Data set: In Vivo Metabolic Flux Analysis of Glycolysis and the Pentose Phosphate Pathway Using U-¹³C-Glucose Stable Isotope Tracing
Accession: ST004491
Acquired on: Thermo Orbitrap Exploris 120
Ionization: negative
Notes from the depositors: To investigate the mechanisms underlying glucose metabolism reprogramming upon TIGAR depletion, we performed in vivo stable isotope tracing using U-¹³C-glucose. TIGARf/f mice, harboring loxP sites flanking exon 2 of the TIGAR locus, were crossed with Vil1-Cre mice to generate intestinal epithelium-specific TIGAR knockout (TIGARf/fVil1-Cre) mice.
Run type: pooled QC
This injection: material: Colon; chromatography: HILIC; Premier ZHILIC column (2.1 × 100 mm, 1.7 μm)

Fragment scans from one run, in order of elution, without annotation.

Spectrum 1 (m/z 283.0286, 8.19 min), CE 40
59.0138 34
201.0258 32
201.0711 32
202.0788 100
203.0869 93

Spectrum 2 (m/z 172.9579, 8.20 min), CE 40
58.6652 5
68.7893 5
85.6671 5
100.4331 6
145.0085 6
155.9470 100

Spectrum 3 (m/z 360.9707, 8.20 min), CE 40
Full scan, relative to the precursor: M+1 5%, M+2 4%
59.0140 8
78.9591 23
96.9698 26
198.9184 10
201.0719 34
202.0788 100
203.0869 98
216.9293 4
277.2075 3
278.9446 5
360.9723 8

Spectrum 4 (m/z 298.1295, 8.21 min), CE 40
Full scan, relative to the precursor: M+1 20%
201.0716 30
202.0788 87
203.0869 100
298.1296 11

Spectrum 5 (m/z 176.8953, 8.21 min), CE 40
111.7419 30
154.9686 26
176.8956 100

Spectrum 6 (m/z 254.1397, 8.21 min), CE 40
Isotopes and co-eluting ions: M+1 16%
167.0715 6
180.0676 11
197.0701 5
201.0715 37
202.0788 100
203.0872 86
210.1590 4
254.1402 8

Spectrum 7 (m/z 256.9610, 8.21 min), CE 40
196.9240 3
201.0719 31
202.0788 100
203.0868 93
238.9510 9
256.9600 11

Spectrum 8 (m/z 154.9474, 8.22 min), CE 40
78.6753 100
122.6789 76
128.0810 75

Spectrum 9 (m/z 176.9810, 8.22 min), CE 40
72.9805 78
76.9701 100
147.1161 87

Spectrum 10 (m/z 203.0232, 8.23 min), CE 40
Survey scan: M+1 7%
59.0139 100
60.0174 4
159.0343 3
201.0711 33
203.0233 15

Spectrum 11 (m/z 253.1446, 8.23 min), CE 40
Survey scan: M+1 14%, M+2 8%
56.0420 3
62.0484 4
201.0715 37
202.0788 100
203.0514 3
203.0868 94
209.1554 17

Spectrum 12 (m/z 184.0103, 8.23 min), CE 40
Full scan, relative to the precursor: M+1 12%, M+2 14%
50.1631 92
72.4246 96
82.0590 100
88.5301 100
106.0522 92
114.7096 91

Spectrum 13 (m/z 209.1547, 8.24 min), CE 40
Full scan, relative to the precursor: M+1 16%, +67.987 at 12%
201.0717 38
202.0788 100
203.0870 89
209.1547 33

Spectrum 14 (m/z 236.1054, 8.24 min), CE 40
59.0139 31
110.9109 3
116.9291 6
177.0934 3
194.9823 9
201.0719 31
202.0788 96
202.1028 5
203.0517 3
203.0873 100
236.1053 9

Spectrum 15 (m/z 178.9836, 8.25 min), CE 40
59.0139 20
71.0140 12
78.9593 32
87.0089 30
96.9699 23
99.0095 9
141.0202 8
154.9469 11
161.0456 26
178.9835 100

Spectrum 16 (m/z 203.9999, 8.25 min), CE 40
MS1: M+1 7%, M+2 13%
61.9884 44
128.0197 3
187.1817 3
201.0711 38
202.0788 100

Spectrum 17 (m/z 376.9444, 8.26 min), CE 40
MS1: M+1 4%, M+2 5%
78.9590 13
96.9695 19
201.0713 32
202.0788 98
203.0867 100
214.8908 3

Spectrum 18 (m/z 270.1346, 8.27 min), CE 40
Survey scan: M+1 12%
201.0714 36
202.0788 100
203.0870 97
270.1353 7

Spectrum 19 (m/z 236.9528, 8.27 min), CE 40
59.0139 11
116.9287 51
150.9926 5
152.9719 5
176.9722 7
194.9819 100
201.0716 18
202.0788 55
203.0868 56

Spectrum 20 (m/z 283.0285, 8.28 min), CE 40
59.0139 41
201.0257 41
201.0463 4
201.0512 4
201.0709 31
202.0788 99
202.9803 4
203.0871 100
262.8079 4

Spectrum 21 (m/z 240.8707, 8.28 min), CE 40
92.0344 3
162.8939 4
197.1546 7
201.0718 37
202.0788 100
202.1024 5
203.0869 89
240.8710 34

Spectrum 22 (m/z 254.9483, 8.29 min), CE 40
87.9188 3
154.9474 20
172.9576 9
192.9493 4
194.9276 14
201.0713 29
202.0788 100
203.0867 94
236.9384 6
254.9484 8

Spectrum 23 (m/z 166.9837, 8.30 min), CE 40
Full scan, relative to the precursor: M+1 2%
106.9197 7
138.9522 35
148.9733 100
166.9838 94

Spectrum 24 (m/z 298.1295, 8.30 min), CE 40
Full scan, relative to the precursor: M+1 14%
80.0420 3
99.9309 3
137.9745 3
201.0712 36
202.0788 100
203.0869 93
254.1404 4
298.1297 12

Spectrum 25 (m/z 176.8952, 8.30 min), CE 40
79.0712 28
140.0849 27
176.8957 100

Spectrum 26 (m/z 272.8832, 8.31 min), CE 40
116.9286 100
201.0715 23
202.0788 64
203.0872 66
254.8725 4
272.8828 22

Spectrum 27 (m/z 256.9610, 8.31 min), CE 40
196.9244 4
201.0713 34
202.0788 100
203.0868 97
238.9509 10
256.9595 10

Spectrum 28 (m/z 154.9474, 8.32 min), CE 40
96.5580 95
131.1525 100

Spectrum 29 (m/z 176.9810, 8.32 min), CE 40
62.9070 94
113.0562 94
128.0222 100

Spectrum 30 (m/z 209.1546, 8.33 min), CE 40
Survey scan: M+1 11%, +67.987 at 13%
61.9886 3
192.8372 3
201.0714 37
202.0788 100
203.0872 81
209.1555 29

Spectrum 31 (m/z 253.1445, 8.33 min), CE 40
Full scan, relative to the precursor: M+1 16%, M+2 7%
201.0716 37
202.0788 100
203.0869 99
209.1548 15
210.8966 3

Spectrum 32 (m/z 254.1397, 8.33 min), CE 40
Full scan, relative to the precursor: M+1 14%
54.0205 4
167.0712 10
169.9490 4
180.0675 12
201.0716 43
202.0788 98
202.1032 7
203.0870 100
254.1398 10

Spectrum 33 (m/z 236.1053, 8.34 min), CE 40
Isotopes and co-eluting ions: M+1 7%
59.0139 46
116.9287 11
194.9813 10
201.0712 38
202.0788 97
203.0867 100
236.1058 11

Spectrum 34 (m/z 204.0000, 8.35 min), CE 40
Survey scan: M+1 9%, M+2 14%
59.0140 7
60.0123 3
60.0175 5
61.9884 41
78.9463 3
115.0420 3
201.0717 38
202.0788 100

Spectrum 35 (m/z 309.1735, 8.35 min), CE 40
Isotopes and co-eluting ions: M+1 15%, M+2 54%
96.9602 13
201.0717 40
202.0788 100
203.0869 86
309.1737 25

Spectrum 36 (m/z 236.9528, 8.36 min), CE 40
59.0139 14
99.9259 3
116.9287 48
150.9920 3
152.9714 4
176.9711 9
194.9820 100
201.0715 12
202.0788 47
203.0872 43

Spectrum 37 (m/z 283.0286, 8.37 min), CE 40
59.0139 35
78.9592 4
79.0726 3
157.0356 4
201.0254 30
201.0712 36
202.0788 100
203.0871 93
207.0598 3
219.0830 4

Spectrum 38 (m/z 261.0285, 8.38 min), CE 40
78.9597 4
177.0083 8
178.9608 5
201.0717 32
202.0788 100
203.0870 90
219.0174 15

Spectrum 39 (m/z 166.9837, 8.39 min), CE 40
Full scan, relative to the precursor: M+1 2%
106.9193 7
138.9528 36
148.9732 96
166.9839 100

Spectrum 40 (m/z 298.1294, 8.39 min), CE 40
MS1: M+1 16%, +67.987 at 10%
73.9524 3
201.0718 39
202.0788 100
203.0869 89
298.1310 10

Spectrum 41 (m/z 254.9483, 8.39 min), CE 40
154.9474 15
172.9578 9
176.9285 3
194.9268 9
201.0711 26
202.0788 100
203.0869 78
236.9379 7
254.9483 6

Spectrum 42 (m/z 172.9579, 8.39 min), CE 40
58.1663 5
68.7576 5
77.9699 6
155.9472 100

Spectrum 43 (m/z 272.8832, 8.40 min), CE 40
116.9286 100
201.0716 21
202.0788 86
203.0870 74
229.1604 4
272.8836 25

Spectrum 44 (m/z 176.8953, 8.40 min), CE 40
69.7009 44
76.9702 46
99.6442 40
176.8962 100

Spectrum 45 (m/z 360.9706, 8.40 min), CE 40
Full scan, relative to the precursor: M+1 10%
59.0140 8
78.9593 12
96.9699 11
141.0171 3
198.9183 5
201.0716 39
202.0788 100
203.0870 97
360.9713 4

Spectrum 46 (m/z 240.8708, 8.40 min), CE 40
62.8916 3
197.1543 5
201.0715 34
202.0788 100
203.0871 97
225.0268 3
240.8712 28

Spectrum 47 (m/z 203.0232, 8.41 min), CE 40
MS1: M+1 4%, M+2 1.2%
59.0139 100
61.0184 3
151.9376 3
159.0332 7
201.0716 30
203.0217 13

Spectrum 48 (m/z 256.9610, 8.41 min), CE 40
196.9241 3
201.0712 35
202.0788 100
203.0870 100
238.9511 13
256.9612 12

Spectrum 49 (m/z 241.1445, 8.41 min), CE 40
162.8937 6
197.1557 4
201.0713 33
202.0788 100
203.0868 88

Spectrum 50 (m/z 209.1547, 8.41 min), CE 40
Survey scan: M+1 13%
201.0718 37
202.0788 94
203.0867 100
209.1545 32

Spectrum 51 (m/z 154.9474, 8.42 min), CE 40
51.6317 92
67.1117 82
75.0442 90
76.7685 84
93.2370 93
125.8918 98
139.0011 90
140.3404 100

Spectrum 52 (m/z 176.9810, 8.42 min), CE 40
59.0140 81
61.7531 81
75.6426 100
81.6586 86
118.2499 84

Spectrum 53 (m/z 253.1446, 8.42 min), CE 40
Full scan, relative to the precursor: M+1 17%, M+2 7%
201.0716 31
202.0788 100
203.0870 90
209.1544 15

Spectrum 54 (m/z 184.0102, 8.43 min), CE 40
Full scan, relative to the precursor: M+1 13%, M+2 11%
54.3248 96
56.6018 84
71.0217 93
76.8605 100
104.9171 93
108.3357 87

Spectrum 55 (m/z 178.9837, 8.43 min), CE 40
59.0141 17
78.9592 22
87.0089 20
96.9700 11
99.0094 11
154.9487 8
161.0462 11
178.9837 100

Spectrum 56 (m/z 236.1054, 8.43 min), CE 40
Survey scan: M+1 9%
59.0138 30
116.9288 10
192.1170 5
194.9824 8
201.0717 34
202.0788 100
203.0871 95
236.1060 6

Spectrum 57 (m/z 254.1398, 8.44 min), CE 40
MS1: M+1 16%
106.0390 3
113.8867 3
146.8828 3
167.0721 7
180.0664 16
191.2124 3
194.9258 3
197.0688 4
201.0717 35
202.0788 100
202.9802 3
203.0868 100
254.1407 10

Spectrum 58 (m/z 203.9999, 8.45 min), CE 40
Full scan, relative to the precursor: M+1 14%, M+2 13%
59.0138 6
61.9884 42
201.0720 30
202.0788 100

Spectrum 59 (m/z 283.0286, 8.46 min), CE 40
59.0138 25
201.0257 23
201.0714 33
202.0788 100
202.1029 5
203.0865 85
250.1519 3

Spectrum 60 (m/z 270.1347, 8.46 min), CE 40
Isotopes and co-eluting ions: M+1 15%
62.9407 4
64.9947 3
72.9612 3
78.9407 3
88.0697 4
139.0763 4
170.0975 3
201.0716 34
202.0788 100
203.0868 98
270.1358 9

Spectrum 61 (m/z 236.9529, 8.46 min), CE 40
59.0140 13
116.9287 40
150.9922 4
152.9717 4
176.9719 7
194.9819 100
201.0711 18
202.0788 50
203.0872 49

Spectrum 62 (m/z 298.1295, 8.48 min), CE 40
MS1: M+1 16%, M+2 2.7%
201.0711 33
202.0788 100
203.0872 91
298.1297 9

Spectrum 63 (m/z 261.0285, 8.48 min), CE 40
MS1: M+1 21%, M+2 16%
59.9041 3
64.9319 3
78.9592 7
158.9972 4
177.0077 11
178.9598 5
201.0715 40
202.0788 100
203.0869 100
219.0180 22
261.0296 5

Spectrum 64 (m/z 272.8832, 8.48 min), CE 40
116.9288 100
201.0715 33
202.0788 74
203.0871 66
254.8714 3
272.8818 20

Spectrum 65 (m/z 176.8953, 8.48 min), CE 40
63.4131 33
64.3311 32
74.6198 33
76.9704 38
138.3781 32
176.8960 100

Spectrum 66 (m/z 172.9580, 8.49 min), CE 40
55.7931 5
62.3915 5
77.3123 5
155.9471 100

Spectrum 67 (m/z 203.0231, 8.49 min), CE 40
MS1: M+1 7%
59.0139 100
61.0182 5
93.8818 3
126.0893 3
201.0715 35
203.0228 18

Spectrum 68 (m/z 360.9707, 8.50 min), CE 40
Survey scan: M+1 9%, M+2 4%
59.0140 7
78.0905 3
78.9594 11
96.9700 9
141.0170 5
198.9185 4
201.0714 39
202.0788 100
203.0873 97
240.9666 3
278.9434 4
291.8268 3
311.1913 3

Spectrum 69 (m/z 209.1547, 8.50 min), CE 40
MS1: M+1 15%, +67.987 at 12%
201.0712 37
202.0788 100
203.0872 88
209.1548 40

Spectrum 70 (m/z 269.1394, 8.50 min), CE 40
72.9933 7
190.0671 3
201.0712 35
202.0788 100
202.1031 4
203.0871 92

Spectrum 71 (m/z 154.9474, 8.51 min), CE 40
52.7519 78
53.5793 94
79.5207 100
87.1600 76
101.4483 63
105.6277 89

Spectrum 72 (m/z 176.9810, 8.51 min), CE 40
90.9285 46
112.9310 46
120.1050 40
150.9928 58
176.9826 100

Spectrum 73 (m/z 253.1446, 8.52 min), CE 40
117.9118 3
201.0714 29
202.0788 94
203.0871 100
209.1540 18

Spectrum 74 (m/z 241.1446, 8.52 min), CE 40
162.8939 4
197.1547 6
201.0716 34
202.0557 6
202.0788 100
203.0870 93

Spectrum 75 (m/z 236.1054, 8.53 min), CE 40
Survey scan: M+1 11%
59.0140 28
100.8791 3
116.9291 8
124.8328 3
177.0926 5
192.1163 3
194.9825 8
201.0716 37
202.0788 100
203.0520 3
203.0869 100
236.1060 10

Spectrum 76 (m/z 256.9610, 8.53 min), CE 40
72.9933 3
196.9269 3
201.0717 32
202.0788 100
203.0864 87
214.9150 5
238.9513 9
256.9610 11

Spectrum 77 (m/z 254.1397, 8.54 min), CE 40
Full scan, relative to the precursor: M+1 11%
68.9090 3
167.0717 9
180.0663 16
201.0716 33
202.0788 100
203.0874 93
254.1406 9

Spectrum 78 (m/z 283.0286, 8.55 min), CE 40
59.0139 25
201.0262 21
201.0718 29
202.0788 100
203.0871 88
234.2093 3

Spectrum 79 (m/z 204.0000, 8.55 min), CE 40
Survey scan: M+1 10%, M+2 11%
59.0139 7
61.9884 46
72.0157 3
201.0713 33
202.0788 100

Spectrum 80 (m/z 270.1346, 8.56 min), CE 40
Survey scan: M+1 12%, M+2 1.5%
147.0500 3
201.0712 31
202.0788 100
203.0871 96
270.1338 9

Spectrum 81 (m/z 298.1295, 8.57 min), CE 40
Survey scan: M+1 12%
151.0771 5
201.0710 28
202.0788 90
203.0868 100
298.1297 17

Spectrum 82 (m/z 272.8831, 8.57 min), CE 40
116.9287 100
201.0714 29
202.0788 95
202.9780 5
203.0871 100
236.8644 3
272.8827 27

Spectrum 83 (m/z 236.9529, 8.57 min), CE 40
59.0139 13
116.9286 37
152.9714 5
176.9715 6
194.9818 100
201.0717 14
202.0788 53
203.0872 48

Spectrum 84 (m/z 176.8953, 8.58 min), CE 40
64.7753 46
65.1013 40
95.1820 47
150.9930 45
176.8964 100

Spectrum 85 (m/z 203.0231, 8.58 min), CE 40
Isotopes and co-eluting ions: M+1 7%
59.0139 100
109.8484 4
122.9646 4
159.0330 4
161.0132 4
184.0744 4
201.0719 33
203.0249 15

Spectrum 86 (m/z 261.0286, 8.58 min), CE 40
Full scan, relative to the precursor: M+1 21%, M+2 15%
120.0435 3
177.0083 10
201.0712 40
202.0788 100
203.0873 98
219.0177 21
261.0299 5

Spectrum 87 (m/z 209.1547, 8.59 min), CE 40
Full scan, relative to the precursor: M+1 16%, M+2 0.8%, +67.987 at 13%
142.0795 4
201.0714 37
202.0788 100
203.0869 98
209.1550 36

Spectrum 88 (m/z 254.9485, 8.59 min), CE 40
108.9765 3
154.9477 16
172.9582 8
194.9274 11
201.0714 30
202.0788 100
203.0869 91
212.9366 3
236.9397 6
254.9493 8

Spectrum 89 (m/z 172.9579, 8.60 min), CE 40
50.2933 6
54.5160 5
101.7694 5
155.9472 100

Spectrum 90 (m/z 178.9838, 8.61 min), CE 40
59.0137 13
59.0526 10
71.0141 12
75.0089 9
78.9594 15
87.0091 29
95.9218 8
96.9698 14
99.0087 12
101.0257 10
154.9474 18
161.0457 23
178.9836 100

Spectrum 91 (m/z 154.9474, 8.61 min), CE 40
62.3288 78
100.9817 100
138.1793 74
